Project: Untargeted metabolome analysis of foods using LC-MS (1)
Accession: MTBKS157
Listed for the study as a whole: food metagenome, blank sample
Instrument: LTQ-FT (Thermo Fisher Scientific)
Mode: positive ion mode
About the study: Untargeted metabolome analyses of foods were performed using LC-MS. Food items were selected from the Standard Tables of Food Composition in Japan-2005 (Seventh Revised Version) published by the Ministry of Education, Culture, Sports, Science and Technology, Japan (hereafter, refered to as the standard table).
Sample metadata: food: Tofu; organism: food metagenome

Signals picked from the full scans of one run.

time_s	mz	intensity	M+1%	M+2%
4325	713.464	7.3e4	44	-
4325	843.091	5.4e4	-	-
4325	892.500	4.7e4	-	-
4325	1124.105	4.4e4	-	-
4325	968.026	4.1e4	-	-
4325	561.193	3.7e4	-	-
4325	959.675	3.2e4	-	-
4325	1051.050	2.8e4	-	-
4325	1038.323	2.4e4	135	-
4325	1088.546	2.3e4	-	-
4327	966.525	9.9e4	97	-
4327	551.415	9.7e4	-	-
4327	889.498	8.7e4	53	26
4327	1066.005	6.8e4	178	-
4327	900.507	6.4e4	101	-
4327	1031.042	5.9e4	-	-
4327	1052.531	5.8e4	-	-
4327	1055.566	5.7e4	94	-
4327	562.070	5.4e4	-	-
4327	962.243	5.2e4	-	-
4327	562.951	5.1e4	-	-
4327	567.751	4.4e4	-	-
4327	517.715	4.2e4	-	-
4327	612.643	4.2e4	-	-
4327	581.384	4.1e4	-	-
4327	875.479	4.1e4	-	-
4327	1038.942	3.8e4	-	-
4327	1038.063	3.6e4	99	-
4327	1120.601	3.6e4	-	-
4327	747.083	3.2e4	-	-
4327	959.660	3.2e4	-	-
4327	673.215	3.0e4	-	-
4327	748.647	3.0e4	-	-
4327	1043.061	2.5e4	-	-
4327	1172.587	2.0e4	-	-
4329	790.382	1.5e5	49	-
4329	549.394	8.3e4	-	-
4329	1039.184	5.6e4	-	-
4329	599.394	5.3e4	-	-
4329	973.526	5.0e4	122	-
